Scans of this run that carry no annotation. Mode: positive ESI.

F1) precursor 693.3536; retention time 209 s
[213.123,100] / [356.145,58] / [485.189,41] / [241.114,38] / [198.124,37] / [201.124,26] / [227.098,23] / [245.076,23] / [259.097,18] / [214.125,18] / [345.222,15] / [229.120,14] / [226.122,13] / [129.098,13] / [486.213,13] / [485.138,13] / [470.172,10] / [484.202,10] / [110.071,10] / [185.125,10] / [201.103,9] / [442.179,9] / [346.215,9] / [341.150,9] / [478.258,9] / [479.262,8] / [261.106,8] / [171.082,8]

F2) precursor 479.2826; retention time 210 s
[479.281,100] / [301.122,3] / [359.136,2] / [402.256,2] / [161.122,2] / [226.070,2] / [255.112,2] / [284.124,2] / [225.055,2] / [216.099,2] / [208.112,2] / [225.081,2] / [129.104,1] / [432.268,1] / [148.051,1] / [302.106,1] / [141.090,1] / [146.079,1] / [237.106,1] / [228.099,1] / [176.148,1] / [235.137,1] / [253.103,1] / [391.143,1] / [477.291,1] / [114.080,1] / [211.007,1] / [283.109,1]

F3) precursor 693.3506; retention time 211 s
[198.123,100] / [213.122,71] / [241.120,59] / [356.145,54] / [485.185,43] / [226.120,38] / [484.206,30] / [559.354,24] / [345.225,24] / [259.091,18] / [199.122,18] / [357.153,18] / [185.129,16] / [344.151,16] / [245.078,14] / [201.123,14] / [358.166,13] / [116.069,13] / [202.132,13] / [186.121,13] / [456.213,13] / [457.201,12] / [288.203,12] / [227.103,11] / [486.196,11] / [232.106,10] / [227.083,10] / [523.257,10]

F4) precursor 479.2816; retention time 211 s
[479.281,100] / [120.084,5] / [114.065,3] / [432.267,3] / [217.086,3] / [255.111,3] / [337.247,3] / [199.149,3] / [251.137,2] / [144.083,2] / [266.138,2] / [126.029,2] / [227.099,2] / [359.137,2] / [285.189,2] / [159.102,2] / [211.108,2] / [237.176,2] / [155.082,2] / [231.105,2] / [237.055,2] / [292.122,2] / [415.158,2] / [185.129,2] / [430.171,2] / [294.115,2] / [275.125,2] / [191.099,2]

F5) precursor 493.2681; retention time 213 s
[435.261,100] / [436.268,72] / [172.117,62] / [368.251,59] / [126.018,56] / [350.237,56] / [208.071,53] / [120.082,53] / [475.257,53] / [397.249,53] / [147.117,50] / [325.092,43] / [339.237,41] / [435.207,40] / [331.146,39] / [258.157,37] / [136.110,36] / [335.226,35] / [469.220,35] / [155.084,35] / [221.061,34] / [229.079,33] / [423.133,33] / [416.264,33] / [197.132,32] / [296.049,32] / [134.100,31] / [153.103,31]

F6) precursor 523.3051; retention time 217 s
[523.309,100] / [155.079,8] / [349.193,6] / [157.061,5] / [110.070,5] / [213.122,5] / [173.098,4] / [311.195,4] / [198.090,4] / [181.097,4] / [201.117,4] / [207.119,4] / [225.166,4] / [425.237,4] / [181.060,4] / [238.121,4] / [270.080,4] / [199.142,4] / [201.095,4] / [490.206,4] / [251.148,3] / [257.039,3] / [283.105,3] / [243.158,3] / [319.167,3] / [385.664,3] / [195.094,3] / [231.069,3]

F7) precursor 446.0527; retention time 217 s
[210.013,100] / [145.061,82] / [106.985,40] / [339.055,35] / [199.067,30] / [173.092,26] / [243.049,26] / [130.055,17] / [300.147,16] / [300.124,16] / [264.029,15] / [211.075,15] / [133.089,15] / [209.134,15] / [120.083,14] / [265.026,14] / [147.101,13] / [283.205,13] / [201.082,13] / [414.135,12] / [127.054,12] / [301.159,12] / [224.098,11] / [344.174,11] / [156.057,11] / [255.113,11] / [402.213,11] / [200.069,10]

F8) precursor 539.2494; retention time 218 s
[537.285,100] / [171.082,24] / [148.002,21] / [267.169,20] / [120.080,19] / [479.287,16] / [309.184,16] / [198.125,16] / [268.164,15] / [292.181,14] / [173.098,13] / [157.098,13] / [227.094,13] / [172.089,13] / [147.078,12] / [519.208,12] / [223.112,12] / [279.180,12] / [281.190,11] / [225.129,11] / [310.181,11] / [411.263,11] / [263.085,11] / [149.093,10] / [201.113,10] / [226.122,10] / [241.146,10] / [149.008,10]

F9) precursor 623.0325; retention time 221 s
[623.033,100] / [540.004,90] / [477.989,36] / [558.015,31] / [475.991,25] / [393.972,24] / [455.988,22] / [413.977,18] / [415.971,11] / [541.010,11] / [331.951,11] / [351.960,11] / [289.944,9] / [457.987,8] / [421.193,7] / [395.968,6] / [509.210,5] / [287.949,5] / [353.952,5] / [559.022,5] / [373.968,5] / [403.175,5] / [478.989,5] / [491.183,4] / [597.225,4] / [309.956,4] / [439.199,4] / [248.977,4]

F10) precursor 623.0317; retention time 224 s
[540.006,100] / [623.034,94] / [477.991,38] / [558.016,35] / [475.994,27] / [393.972,23] / [455.987,20] / [415.971,17] / [413.976,15] / [541.009,12] / [331.954,10] / [351.960,9] / [289.943,9] / [457.982,6] / [269.941,5] / [329.958,5] / [478.981,5] / [353.957,5] / [287.949,5] / [125.992,5] / [559.017,5] / [291.938,4] / [290.925,4] / [352.946,4] / [557.950,4] / [373.966,4] / [309.952,4] / [395.962,4]

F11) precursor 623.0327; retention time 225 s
[540.007,100] / [623.032,88] / [477.990,39] / [558.015,32] / [475.995,25] / [393.971,24] / [455.990,22] / [413.975,16] / [541.008,15] / [331.953,15] / [415.971,14] / [351.959,9] / [457.983,8] / [289.943,7] / [291.942,6] / [478.986,6] / [269.939,6] / [287.947,6] / [125.992,6] / [329.961,5] / [353.957,5] / [311.942,5] / [395.956,5] / [391.975,5] / [559.023,5] / [373.964,4] / [352.946,4] / [333.946,4]

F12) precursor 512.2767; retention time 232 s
[337.250,100] / [462.267,93] / [245.168,86] / [217.169,68] / [120.081,63] / [227.141,49] / [230.146,43] / [132.079,43] / [319.245,41] / [199.150,39] / [458.232,39] / [253.194,38] / [129.105,37] / [273.161,37] / [126.023,37] / [171.118,31] / [330.180,30] / [355.258,30] / [330.162,28] / [213.166,27] / [208.062,27] / [282.144,25] / [181.098,25] / [246.168,25] / [331.187,24] / [349.219,24] / [218.170,22] / [185.129,22]

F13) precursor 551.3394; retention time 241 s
[551.340,100] / [534.219,14] / [148.007,9] / [536.259,7] / [335.243,6] / [411.255,6] / [518.263,5] / [393.244,4] / [535.212,4] / [516.207,3] / [460.238,3] / [373.180,3] / [534.144,3] / [500.249,2] / [323.193,2] / [208.072,2] / [246.043,2] / [478.251,2] / [532.171,2] / [218.070,2] / [227.150,2] / [423.219,2] / [143.085,2] / [148.983,2] / [537.266,2] / [197.077,2] / [303.128,2] / [501.264,2]

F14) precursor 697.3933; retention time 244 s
[349.200,100] / [350.204,25] / [267.173,19] / [121.065,13] / [313.180,11] / [285.184,7] / [331.190,7] / [268.178,4] / [285.156,3]

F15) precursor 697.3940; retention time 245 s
[349.200,100] / [350.203,22] / [267.175,21] / [313.180,16] / [331.199,16] / [121.065,13] / [285.194,8] / [217.129,7] / [351.212,6] / [116.061,6] / [268.172,6] / [332.196,6] / [347.177,6] / [349.132,6] / [350.153,5] / [314.183,5] / [441.200,5] / [273.207,5] / [215.135,4] / [523.249,4] / [294.142,4] / [249.172,4] / [286.192,4] / [352.154,4] / [524.179,4] / [552.299,4] / [295.110,4] / [462.262,4]

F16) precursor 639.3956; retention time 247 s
[639.394,100] / [102.052,4] / [315.088,4] / [514.289,4] / [159.088,3] / [516.314,3] / [570.231,3] / [542.231,3] / [552.276,3] / [513.339,3] / [129.102,3] / [550.215,3] / [185.118,3] / [226.116,3] / [465.187,3] / [523.276,3] / [229.083,3] / [133.107,3] / [116.075,3] / [543.323,3] / [554.218,3] / [172.107,3] / [579.224,3] / [480.289,2] / [543.231,2] / [637.280,2] / [263.147,2] / [334.908,2]

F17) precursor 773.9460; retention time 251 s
[462.266,100] / [480.277,41] / [463.270,29] / [498.287,28] / [337.251,15] / [481.280,12] / [516.298,10] / [464.267,8] / [499.290,8] / [338.255,4] / [482.280,4] / [517.303,3]

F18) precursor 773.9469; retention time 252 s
[462.266,100] / [480.276,44] / [463.269,29] / [498.287,29] / [337.251,15] / [481.279,14] / [516.298,10] / [464.266,9] / [499.291,9] / [482.279,4] / [338.253,4] / [517.299,3]

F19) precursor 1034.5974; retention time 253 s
[462.266,100] / [480.276,50] / [498.286,35] / [463.270,32] / [481.280,16] / [516.297,13] / [337.251,12] / [499.290,11] / [464.267,10] / [1031.594,8] / [482.278,5] / [1032.597,5] / [517.300,4] / [500.289,4] / [338.255,3]

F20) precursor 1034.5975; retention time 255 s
[462.266,100] / [480.276,49] / [498.286,32] / [463.269,32] / [481.280,16] / [337.251,12] / [516.297,12] / [499.290,11] / [464.268,10] / [1031.592,6] / [482.279,5] / [1032.595,4] / [517.300,4] / [338.256,4] / [500.287,3]

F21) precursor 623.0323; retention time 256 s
[540.006,100] / [623.031,87] / [477.989,38] / [558.017,36] / [475.995,26] / [393.969,24] / [455.988,19] / [415.974,14] / [413.975,14] / [331.953,13] / [541.007,12] / [351.961,9] / [289.944,7] / [457.985,6] / [395.967,5] / [373.966,5] / [333.946,5] / [125.991,5] / [353.957,5] / [290.929,4] / [329.959,4] / [291.941,4] / [311.946,4] / [478.990,4] / [559.026,4] / [269.936,4] / [352.944,4] / [287.947,4]

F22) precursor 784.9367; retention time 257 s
[538.281,100] / [462.267,93] / [480.277,39] / [463.268,33] / [520.267,30] / [539.281,27] / [498.289,24] / [337.253,20] / [481.281,13] / [502.259,11] / [464.268,11] / [540.283,9] / [516.296,8] / [184.074,7] / [413.265,7] / [338.256,6] / [521.270,6] / [499.286,6] / [503.263,5] / [484.247,4] / [395.250,4] / [500.291,3] / [319.241,3]

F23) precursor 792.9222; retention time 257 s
[462.267,100] / [538.280,37] / [480.278,32] / [463.269,32] / [498.288,22] / [337.251,16] / [500.214,15] / [481.283,11] / [520.269,9] / [554.244,8] / [539.289,7] / [501.218,7] / [464.270,7] / [560.265,7] / [499.285,5] / [516.297,5] / [518.222,5] / [554.205,4] / [319.243,4] / [338.248,4] / [482.276,4] / [465.271,3]

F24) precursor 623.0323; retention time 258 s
[540.005,100] / [623.032,89] / [477.989,41] / [558.016,33] / [475.993,23] / [393.970,22] / [455.988,19] / [415.971,15] / [413.978,15] / [331.953,14] / [541.008,12] / [351.961,10] / [289.944,8] / [457.982,7] / [353.957,6] / [478.978,5] / [269.939,5] / [290.926,5] / [395.963,5] / [373.963,4] / [287.949,4] / [559.019,4] / [329.958,4] / [292.922,4] / [333.948,4] / [125.992,4] / [291.939,4] / [391.974,3]

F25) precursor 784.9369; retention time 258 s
[538.279,100] / [462.265,96] / [480.280,42] / [539.287,34] / [463.269,32] / [498.287,23] / [520.273,20] / [337.250,18] / [184.071,13] / [481.278,11] / [502.258,10] / [540.278,10] / [413.265,9] / [464.273,8] / [516.293,8] / [521.279,6] / [499.301,6] / [395.261,6] / [484.244,4] / [319.242,4] / [499.262,4] / [338.256,3] / [414.277,3]

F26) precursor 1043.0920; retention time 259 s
[538.282,100] / [498.288,90] / [462.267,86] / [480.282,74] / [516.303,52] / [1031.582,43] / [539.281,32] / [1032.592,31] / [481.271,25] / [463.272,22] / [499.291,22] / [1033.601,21] / [517.304,12] / [540.286,10] / [518.305,9] / [500.289,9] / [538.178,9] / [482.277,8] / [1033.519,8] / [498.203,8] / [464.278,7] / [1032.502,6] / [480.189,6] / [337.257,5] / [533.328,5] / [1034.603,5] / [462.149,5] / [462.182,5]

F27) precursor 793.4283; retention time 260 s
[462.266,100] / [538.278,42] / [498.280,31] / [463.267,30] / [480.280,23] / [337.255,23] / [539.278,15] / [554.244,15] / [560.272,15] / [520.252,10] / [516.284,10] / [462.201,9] / [338.251,9] / [462.167,9] / [538.192,9] / [560.236,8] / [421.240,8] / [126.022,8] / [536.238,7] / [500.183,7] / [413.267,7] / [499.294,7] / [464.260,7] / [540.282,7] / [518.222,6] / [184.074,5] / [561.267,5] / [481.294,5]

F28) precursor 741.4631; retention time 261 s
[741.460,100] / [554.246,16] / [337.258,5] / [462.251,4] / [485.255,3] / [555.239,3] / [560.266,3] / [228.067,3] / [538.296,3] / [572.262,3] / [421.226,2] / [464.286,2] / [478.163,2] / [557.230,2] / [133.077,2] / [231.170,2] / [383.877,2] / [299.065,2] / [480.270,2] / [254.047,2] / [289.192,2] / [383.167,2] / [595.213,2] / [554.178,2] / [413.271,2] / [659.380,2] / [330.180,2] / [161.095,2]

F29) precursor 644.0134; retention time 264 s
[554.246,100] / [555.252,24] / [644.021,14] / [462.274,8] / [572.253,8] / [462.239,8] / [556.231,5] / [536.226,5] / [573.256,5] / [491.163,4] / [315.141,4] / [338.251,4] / [558.240,4] / [641.380,4] / [642.332,4] / [480.287,4] / [554.076,3] / [189.120,3] / [415.152,3]

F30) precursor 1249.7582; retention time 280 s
[500.304,100] / [464.281,90] / [482.289,74] / [999.601,49] / [1000.604,30] / [465.286,30] / [498.288,28] / [501.308,24] / [483.298,23] / [1001.614,18] / [997.605,14] / [480.287,11] / [998.586,10] / [466.284,9] / [998.525,8] / [484.293,7] / [499.297,7] / [464.205,6] / [481.277,6] / [502.301,5] / [522.280,5] / [1002.616,4] / [485.296,4] / [1001.503,4] / [1002.576,4] / [1003.606,4] / [981.625,3] / [484.237,3]

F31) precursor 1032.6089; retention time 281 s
[464.282,100] / [465.287,30] / [500.303,20] / [482.289,19] / [466.281,7] / [501.305,7] / [522.284,7] / [483.296,6] / [339.268,5] / [965.510,5] / [465.224,4] / [523.291,3]

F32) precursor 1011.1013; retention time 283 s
[522.287,100] / [500.304,95] / [464.281,92] / [482.292,54] / [523.290,34] / [501.307,27] / [465.283,25] / [999.609,18] / [483.297,13] / [1000.610,11] / [502.306,9] / [524.289,8] / [466.284,8] / [504.281,7] / [1001.605,5] / [484.294,4] / [483.233,3]

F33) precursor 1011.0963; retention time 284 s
[522.286,100] / [464.283,86] / [500.303,73] / [482.292,40] / [523.292,31] / [465.287,29] / [501.305,23] / [999.605,12] / [483.297,11] / [524.289,11] / [502.297,9] / [504.272,8] / [1000.611,7] / [466.278,7] / [1001.598,4] / [498.294,4] / [480.276,4] / [464.167,3] / [505.279,3]

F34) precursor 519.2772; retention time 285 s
[464.280,100] / [486.262,65] / [148.004,37] / [504.275,34] / [465.285,34] / [397.268,27] / [339.269,19] / [502.229,16] / [466.282,11] / [126.022,10] / [321.259,9] / [215.178,8] / [208.064,7] / [361.245,6] / [503.232,5] / [135.116,5] / [462.270,4] / [487.270,4] / [229.159,4] / [354.175,4] / [340.266,4] / [201.164,4] / [337.253,4] / [302.142,4] / [328.153,3] / [482.289,3] / [161.134,3]

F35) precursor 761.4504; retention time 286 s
[464.282,100] / [522.286,79] / [465.286,32] / [504.275,30] / [523.291,27] / [184.073,26] / [482.291,20] / [500.301,13] / [505.281,12] / [466.284,11] / [524.287,10] / [486.269,10] / [397.269,9] / [501.307,8] / [483.288,7] / [339.267,6] / [522.188,6] / [147.103,4] / [484.296,4] / [185.077,3] / [398.281,3] / [148.004,3]

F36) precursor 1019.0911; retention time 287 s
[522.285,100] / [464.282,46] / [500.303,43] / [523.285,24] / [482.291,21] / [465.285,13] / [501.305,10] / [504.277,9] / [483.296,7] / [524.285,6] / [999.610,5] / [498.290,5] / [466.287,4] / [522.170,4] / [502.302,4] / [1000.609,4] / [480.272,4] / [462.258,4] / [544.269,4] / [397.273,3]

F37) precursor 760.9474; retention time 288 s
[464.282,100] / [522.284,79] / [184.074,60] / [465.283,36] / [504.275,25] / [523.293,23] / [482.294,14] / [500.300,13] / [397.270,11] / [466.283,11] / [524.289,9] / [339.264,8] / [505.278,7] / [486.270,6] / [501.297,4] / [354.174,4] / [483.296,3] / [185.075,3]

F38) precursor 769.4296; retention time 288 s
[464.280,100] / [522.283,31] / [465.288,28] / [482.292,17] / [500.308,12] / [544.272,11] / [466.291,10] / [504.277,9] / [523.292,8] / [339.267,6] / [486.270,6] / [483.291,5] / [464.162,5] / [397.257,4] / [501.311,4] / [502.233,4] / [545.268,4] / [340.272,3] / [215.177,3]

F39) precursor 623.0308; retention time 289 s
[540.006,100] / [623.031,85] / [477.990,40] / [558.016,35] / [393.971,26] / [455.985,24] / [475.994,22] / [415.970,17] / [413.974,14] / [541.010,12] / [331.954,10] / [289.944,9] / [351.961,7] / [457.988,7] / [353.955,6] / [290.926,5] / [478.988,5] / [395.961,5] / [287.948,4] / [291.940,4] / [269.934,4] / [559.022,4] / [309.955,4] / [247.932,4] / [329.957,4] / [416.961,4] / [391.977,4] / [274.929,4]

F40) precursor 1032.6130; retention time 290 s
[464.281,100] / [465.286,31] / [482.292,25] / [500.301,20] / [466.286,10] / [501.309,9] / [522.286,9] / [483.275,6] / [544.261,6] / [417.340,3] / [504.273,3]

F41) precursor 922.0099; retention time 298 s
[922.014,100] / [544.252,11] / [677.984,5] / [918.498,4] / [539.263,4] / [464.295,3] / [790.018,3] / [337.276,3] / [431.316,2] / [323.040,2] / [218.072,2] / [293.068,2] / [392.991,2] / [445.206,2] / [457.324,2] / [521.243,2] / [421.211,2] / [742.177,2] / [290.097,2]

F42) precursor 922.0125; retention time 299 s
[922.017,100] / [421.240,3] / [544.269,3] / [539.258,3] / [545.276,3] / [654.141,3] / [790.004,3] / [210.096,3] / [457.324,3] / [337.272,3] / [577.296,3] / [299.127,2] / [246.091,2] / [565.972,2] / [162.108,2] / [764.255,2] / [112.078,2] / [326.126,2] / [460.727,2] / [522.290,2] / [602.309,2] / [773.150,2] / [424.160,2]

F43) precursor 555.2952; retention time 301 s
[457.330,100] / [475.331,55] / [458.334,50] / [184.074,34] / [439.314,28] / [476.343,21] / [185.076,13] / [455.297,12] / [199.100,10] / [458.275,10] / [459.335,10] / [536.236,9] / [414.275,9] / [190.083,9] / [133.092,9] / [125.002,8] / [205.141,8] / [457.210,8] / [147.099,8] / [104.101,8] / [399.327,7] / [493.344,7] / [148.000,7] / [475.236,7] / [518.193,7] / [440.282,7] / [440.317,7] / [473.298,7]

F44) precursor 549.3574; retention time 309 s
[549.360,100] / [184.072,8] / [142.936,7] / [253.194,5] / [211.152,4] / [377.316,3] / [451.322,3] / [413.320,3] / [349.182,3] / [431.267,3] / [145.103,3] / [413.237,3] / [500.222,3] / [285.169,3] / [270.042,3] / [257.175,2] / [547.372,2] / [159.105,2] / [202.116,2] / [396.339,2] / [151.111,2] / [280.309,2] / [429.159,2] / [547.331,2] / [382.116,2] / [231.124,2] / [187.136,2] / [107.060,2]

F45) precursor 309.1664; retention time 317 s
[294.280,100] / [279.074,31] / [266.284,17] / [264.271,14] / [276.272,11] / [309.169,8] / [259.067,6] / [279.038,6] / [264.047,6] / [262.242,5] / [126.092,4] / [264.233,4] / [153.130,4] / [250.248,4] / [280.081,4] / [294.209,3] / [95.088,3] / [292.098,3] / [139.087,3] / [224.085,3]

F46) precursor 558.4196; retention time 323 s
[142.937,100] / [159.138,50] / [147.104,14] / [441.337,13] / [133.086,13] / [103.081,11] / [191.134,11] / [203.169,10] / [541.393,10] / [177.114,10] / [253.192,10] / [145.122,9] / [175.149,8] / [193.167,8] / [195.040,8] / [297.206,8] / [184.074,8] / [438.196,8] / [538.158,8] / [101.037,7] / [117.093,7] / [293.189,7] / [160.957,7] / [365.317,7] / [133.051,7] / [160.146,7] / [173.160,7] / [505.304,7]

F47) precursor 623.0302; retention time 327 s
[623.031,100] / [540.006,97] / [477.989,39] / [558.017,35] / [455.988,22] / [393.971,21] / [475.993,20] / [413.970,15] / [415.969,15] / [541.009,13] / [331.954,10] / [351.959,9] / [289.947,8] / [457.979,7] / [311.945,6] / [478.981,6] / [352.941,5] / [309.951,5] / [559.016,5] / [621.388,5] / [329.956,5] / [395.965,5] / [353.955,4] / [373.960,4] / [248.982,4] / [333.955,4] / [287.946,4] / [290.926,3]

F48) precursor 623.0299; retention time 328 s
[540.006,100] / [623.031,91] / [477.990,38] / [558.016,28] / [475.993,27] / [393.970,23] / [455.984,21] / [415.969,13] / [413.977,13] / [331.952,12] / [541.010,12] / [351.961,7] / [289.941,7] / [333.951,7] / [457.981,6] / [353.961,5] / [290.926,5] / [349.966,5] / [395.966,5] / [373.968,5] / [621.365,5] / [329.958,5] / [248.981,4] / [269.937,4] / [559.020,4] / [496.007,4] / [204.974,4] / [414.966,3]

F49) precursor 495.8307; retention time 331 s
[184.074,100] / [133.087,16] / [145.121,10] / [177.112,6] / [159.139,6] / [185.076,6] / [189.148,6] / [199.093,5] / [191.128,5] / [104.111,4] / [126.025,4] / [213.109,4] / [405.249,4] / [203.166,4] / [235.147,4] / [146.128,3] / [279.193,3] / [383.328,3] / [161.135,3]

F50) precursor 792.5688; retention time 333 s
[145.122,100] / [203.165,58] / [189.146,53] / [159.136,49] / [133.087,29] / [792.572,29] / [184.073,28] / [101.100,26] / [191.130,18] / [147.099,18] / [146.126,17] / [177.113,16] / [605.539,15] / [131.107,13] / [145.097,12] / [247.188,11] / [189.116,8] / [237.168,8] / [205.145,8] / [190.154,7] / [159.110,6] / [263.185,6] / [185.061,6] / [233.178,6] / [235.155,6] / [178.114,5] / [190.119,5] / [219.166,5]

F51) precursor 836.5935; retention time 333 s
[145.123,100] / [159.139,84] / [203.164,83] / [189.148,71] / [133.085,45] / [103.076,40] / [147.102,38] / [177.113,31] / [836.594,26] / [191.130,23] / [145.091,18] / [131.108,18] / [235.153,16] / [160.142,15] / [161.117,13] / [146.120,13] / [195.114,13] / [239.083,12] / [279.181,12] / [233.170,12] / [205.132,12] / [421.218,11] / [437.178,11] / [129.092,11] / [481.239,10] / [115.113,10] / [190.157,10] / [560.275,9]

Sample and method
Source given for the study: animalia
Mass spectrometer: maXis
Preparation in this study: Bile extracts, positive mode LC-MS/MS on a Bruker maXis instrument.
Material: bile
Method: positive mode LC-MS/MS, maXis
Study: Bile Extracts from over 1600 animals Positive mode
